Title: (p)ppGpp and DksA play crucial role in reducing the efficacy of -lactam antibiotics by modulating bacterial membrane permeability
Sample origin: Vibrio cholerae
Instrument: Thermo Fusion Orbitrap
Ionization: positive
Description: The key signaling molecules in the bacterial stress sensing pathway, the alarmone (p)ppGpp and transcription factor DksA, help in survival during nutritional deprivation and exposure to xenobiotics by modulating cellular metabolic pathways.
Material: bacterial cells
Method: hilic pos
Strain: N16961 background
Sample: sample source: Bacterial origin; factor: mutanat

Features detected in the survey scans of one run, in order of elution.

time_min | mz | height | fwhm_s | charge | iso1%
4.22 | 796.7847 | 2.9e4 | 16 | - | -
4.22 | 817.7139 | 2.8e4 | 25 | - | -
4.22 | 773.8583 | 2.3e4 | 11 | - | -
4.22 | 798.7818 | 2.3e4 | 16 | - | -
4.22 | 838.6432 | 2.2e4 | 27 | - | -
4.22 | 819.7111 | 2.1e4 | 25 | - | -
4.22 | 821.7081 | 2.1e4 | 16 | - | -
4.22 | 840.6405 | 2.0e4 | 21 | - | -
4.22 | 754.9259 | 1.8e4 | 14 | - | -
4.22 | 756.9230 | 1.8e4 | 12 | - | -
4.22 | 752.9291 | 1.6e4 | 9 | - | -
4.22 | 800.7788 | 1.5e4 | 16 | - | -
4.22 | 843.5987 | 1.5e4 | 27 | - | -
4.22 | 861.5701 | 1.4e4 | 25 | - | -
4.22 | 758.9201 | 1.4e4 | 9 | - | -
4.22 | 799.7425 | 1.3e4 | 25 | - | -
4.22 | 842.6379 | 1.3e4 | 28 | - | -
4.22 | 824.6665 | 1.3e4 | 27 | - | -
4.22 | 778.8136 | 1.2e4 | 21 | - | -
4.22 | 880.5021 | 1.1e4 | 30 | - | -
4.22 | 803.7370 | 1.1e4 | 27 | - | -
4.22 | 818.3595 | 1.1e4 | 88 | 1 | 44
4.22 | 841.6017 | 9.7e3 | 32 | - | -
4.22 | 813.7199 | 9.3e3 | 27 | - | -
4.22 | 826.6637 | 8.3e3 | 30 | - | -
4.22 | 156.9840 | 8.0e3 | 64 | - | -
4.22 | 883.4604 | 7.6e3 | 27 | - | -
4.22 | 118.1227 | 7.5e3 | 92 | - | -
4.22 | 355.9813 | 7.4e3 | 18 | - | -
4.22 | 834.6492 | 7.1e3 | 18 | - | -
4.22 | 759.2223 | 7.0e3 | 57 | - | -
4.22 | 284.2948 | 6.9e3 | 211 | - | -
4.22 | 827.6250 | 6.8e3 | 18 | - | -
4.22 | 844.6349 | 6.3e3 | 14 | - | -
4.22 | 899.4342 | 5.9e3 | 20 | - | -
4.22 | 797.7455 | 5.3e3 | 14 | - | -
4.25 | 394.2896 | 2.8e4 | 7 | - | -
4.25 | 775.8552 | 2.6e4 | 18 | - | -
4.25 | 815.7167 | 2.1e4 | 23 | - | -
4.25 | 794.7874 | 2.0e4 | 18 | - | -
4.25 | 777.8523 | 1.9e4 | 14 | - | -
4.25 | 859.5728 | 1.8e4 | 27 | - | -
4.25 | 227.0429 | 1.7e4 | 11 | - | -
4.25 | 376.2596 | 1.7e4 | 7 | - | -
4.25 | 836.6461 | 1.5e4 | 27 | - | -
4.25 | 822.6692 | 1.5e4 | 27 | - | -
4.25 | 779.8496 | 1.4e4 | 11 | - | -
4.25 | 780.8105 | 1.2e4 | 20 | - | -
4.25 | 782.8079 | 1.1e4 | 18 | - | -
4.25 | 801.7400 | 1.1e4 | 25 | - | -
4.25 | 242.0772 | 1.1e4 | 21 | - | -
4.25 | 148.0969 | 1.1e4 | 11 | - | -
4.25 | 771.8608 | 1.0e4 | 23 | - | -
4.25 | 805.7341 | 9.9e3 | 27 | - | -
4.25 | 792.7904 | 9.6e3 | 20 | - | -
4.25 | 847.5928 | 9.2e3 | 25 | - | -
4.25 | 868.5223 | 8.9e3 | 25 | - | -
4.25 | 823.7056 | 8.2e3 | 20 | - | -
4.25 | 280.1625 | 8.0e3 | 172 | - | -
4.25 | 802.7763 | 8.0e3 | 18 | - | -
4.25 | 172.8514 | 7.8e3 | 37 | - | -
4.25 | 750.9315 | 7.1e3 | 11 | - | -
4.25 | 362.9740 | 7.0e3 | 64 | - | -
4.25 | 910.3809 | 6.8e3 | 27 | - | -
4.25 | 189.0870 | 6.7e3 | 11 | - | -
4.25 | 86.0602 | 6.3e3 | 14 | - | -
4.25 | 904.3897 | 6.0e3 | 23 | - | -
4.25 | 829.6220 | 6.0e3 | 21 | - | -
4.25 | 585.5079 | 5.5e3 | 16 | - | -
4.28 | 186.8283 | 2.9e4 | 55 | - | -
4.28 | 244.7869 | 2.7e4 | 46 | - | -
4.28 | 188.0684 | 1.6e4 | 11 | - | -
4.28 | 454.6052 | 1.4e4 | 43 | - | -
4.28 | 172.0944 | 1.2e4 | 9 | - | -
4.28 | 618.4444 | 1.1e4 | 35 | - | -
4.28 | 269.0994 | 1.1e4 | 78 | - | -
4.28 | 273.8032 | 8.3e3 | 43 | - | -
4.28 | 302.7456 | 7.5e3 | 39 | - | -
4.28 | 187.1264 | 7.4e3 | 145 | - | -
4.28 | 223.0826 | 6.3e3 | 25 | - | -
4.28 | 132.0656 | 5.8e3 | 27 | - | -
4.28 | 199.2057 | 5.2e3 | 74 | - | -
4.28 | 197.8733 | 5.2e3 | 21 | - | -
4.31 | 336.6907 | 5.8e4 | 51 | - | -
4.31 | 246.7840 | 3.1e4 | 51 | - | -
4.31 | 486.5532 | 2.2e4 | 41 | - | -
4.31 | 82.0527 | 1.8e4 | 175 | - | -
4.31 | 213.8472 | 1.7e4 | 55 | - | -
4.31 | 452.6079 | 1.3e4 | 43 | - | -
4.31 | 398.6439 | 1.3e4 | 46 | - | -
4.31 | 482.5586 | 8.7e3 | 44 | - | -
4.31 | 376.6782 | 7.3e3 | 21 | - | -
4.31 | 291.7746 | 6.2e3 | 37 | - | -
4.34 | 410.6233 | 3.3e4 | 46 | - | -
4.34 | 394.6493 | 2.9e4 | 46 | - | -
4.34 | 139.9147 | 2.7e4 | 55 | - | -
4.34 | 468.5819 | 2.6e4 | 53 | - | -
4.34 | 202.1438 | 2.5e4 | 25 | - | -
4.34 | 157.1224 | 2.3e4 | 288 | - | -
4.34 | 472.5765 | 1.7e4 | 46 | - | -
4.34 | 136.0216 | 1.7e4 | 234 | - | -
4.34 | 408.6261 | 1.6e4 | 44 | - | -
4.34 | 263.1391 | 1.6e4 | 14 | - | -
4.34 | 248.7814 | 1.2e4 | 53 | - | -
4.34 | 437.6424 | 1.1e4 | 43 | - | -
4.34 | 430.2437 | 1.1e4 | 105 | - | -
4.34 | 622.4390 | 9.6e3 | 23 | - | -
4.34 | 634.4184 | 9.5e3 | 30 | - | -
4.34 | 439.6398 | 8.9e3 | 50 | - | -
4.34 | 528.5378 | 8.8e3 | 43 | - | -
4.34 | 676.4028 | 7.4e3 | 9 | - | -
4.34 | 513.5724 | 7.2e3 | 39 | - | -
4.34 | 645.4634 | 6.3e3 | 14 | - | -
4.34 | 490.5480 | 5.8e3 | 28 | - | -
4.34 | 101.0962 | 5.3e3 | 18 | - | -
4.37 | 453.1675 | 7.8e4 | 7 | 1 | 23
4.37 | 353.2224 | 2.9e4 | 143 | - | -
4.37 | 488.5506 | 1.8e4 | 34 | - | -
4.37 | 544.5118 | 1.7e4 | 41 | - | -
4.37 | 466.5846 | 1.4e4 | 46 | - | -
4.37 | 495.6008 | 9.5e3 | 43 | - | -
4.37 | 421.6683 | 9.1e3 | 44 | - | -
4.37 | 456.6025 | 8.1e3 | 32 | - | -
4.37 | 602.4706 | 7.2e3 | 21 | - | -
4.37 | 207.1591 | 6.5e3 | 48 | - | -
4.37 | 185.1285 | 5.2e3 | 32 | - | -
4.40 | 136.1121 | 3.2e4 | 21 | - | -
4.40 | 402.2124 | 3.1e4 | 11 | - | -
4.40 | 308.2432 | 3.0e4 | 348 | - | -
4.40 | 470.5792 | 2.5e4 | 48 | - | -
4.40 | 363.7098 | 1.7e4 | 51 | - | -
4.40 | 542.5145 | 1.6e4 | 41 | - | -
4.40 | 560.4858 | 1.3e4 | 39 | - | -
4.40 | 546.5091 | 1.1e4 | 37 | - | -
4.40 | 620.4417 | 9.6e3 | 35 | - | -
4.40 | 694.3741 | 9.5e3 | 34 | - | -
4.40 | 389.8633 | 8.1e3 | 20 | - | -
4.40 | 604.4678 | 7.5e3 | 21 | - | -
4.40 | 716.5228 | 7.0e3 | 23 | - | -
4.40 | 690.3794 | 6.7e3 | 11 | - | -
4.40 | 696.3715 | 6.3e3 | 14 | - | -
4.40 | 678.4003 | 6.2e3 | 14 | - | -
4.40 | 192.1747 | 6.2e3 | 39 | - | -
4.43 | 246.1271 | 1.5e4 | 23 | - | -
4.43 | 315.9307 | 1.5e4 | 23 | - | -
4.43 | 396.0743 | 9.6e3 | 16 | - | -
4.43 | 373.8892 | 9.3e3 | 20 | - | -
4.43 | 497.5982 | 9.2e3 | 46 | - | -
4.43 | 616.4472 | 8.7e3 | 32 | - | -
4.43 | 692.3768 | 8.1e3 | 35 | - | -
4.43 | 320.1816 | 7.4e3 | 7 | - | -
4.43 | 178.1339 | 7.4e3 | 25 | - | -
4.43 | 423.6657 | 7.4e3 | 39 | - | -
4.43 | 215.8446 | 7.0e3 | 46 | - | -
4.43 | 391.8606 | 6.8e3 | 20 | - | -
4.43 | 434.9374 | 6.3e3 | 14 | - | -
4.43 | 600.4729 | 5.9e3 | 21 | - | -
4.43 | 564.4805 | 5.9e3 | 21 | - | -
4.43 | 708.3508 | 5.2e3 | 16 | - | -
4.46 | 219.1340 | 3.2e4 | 20 | - | -
4.46 | 721.5069 | 1.3e4 | 28 | - | -
4.46 | 364.0654 | 1.3e4 | 20 | - | -
4.46 | 234.0973 | 1.1e4 | 12 | - | -
4.46 | 562.4832 | 1.0e4 | 44 | - | -
4.46 | 116.0165 | 7.5e3 | 144 | - | -
4.46 | 541.9412 | 6.8e3 | 18 | - | -
4.46 | 548.5065 | 6.8e3 | 37 | - | -
4.46 | 409.2716 | 6.2e3 | 14 | - | -
4.46 | 144.1383 | 5.7e3 | 18 | - | -
4.46 | 226.1590 | 5.4e3 | 18 | - | -
4.46 | 474.5739 | 5.4e3 | 46 | - | -
4.46 | 299.0541 | 5.4e3 | 43 | - | -
4.46 | 243.9962 | 5.4e3 | 12 | - | -
4.46 | 361.0048 | 5.4e3 | 11 | - | -
4.49 | 175.0017 | 4.2e4 | 12 | - | -
4.49 | 274.2741 | 3.5e4 | 7 | - | -
4.49 | 180.1019 | 3.3e4 | 23 | - | -
4.49 | 279.8942 | 1.3e4 | 7 | - | -
4.49 | 468.0086 | 1.2e4 | 20 | - | -
4.49 | 226.0241 | 1.1e4 | 21 | - | -
4.49 | 326.1096 | 1.1e4 | 20 | - | -
4.49 | 118.0652 | 1.0e4 | 28 | - | -
4.49 | 309.2273 | 9.6e3 | 218 | - | -
4.49 | 98.9189 | 8.0e3 | 60 | - | -
4.49 | 330.2025 | 6.3e3 | 28 | - | -
4.49 | 543.9386 | 5.9e3 | 14 | - | -
4.49 | 184.1808 | 5.5e3 | 9 | - | -
4.52 | 297.0582 | 2.6e4 | 182 | - | -
4.52 | 299.9567 | 1.2e4 | 21 | - | -
4.52 | 360.2130 | 1.1e4 | 12 | - | -
4.52 | 149.0598 | 9.7e3 | 25 | - | -
4.52 | 317.9282 | 8.0e3 | 21 | - | -
4.52 | 218.0924 | 7.5e3 | 16 | - | -
4.52 | 427.7594 | 7.1e3 | 7 | - | -
4.52 | 218.1540 | 7.1e3 | 39 | - | -
4.52 | 701.4097 | 6.5e3 | 14 | - | -
4.52 | 451.9001 | 6.0e3 | 11 | - | -
4.52 | 131.0492 | 5.9e3 | 16 | - | -
4.52 | 144.9822 | 5.4e3 | 21 | - | -
4.54 | 333.9857 | 4.7e4 | 18 | - | -
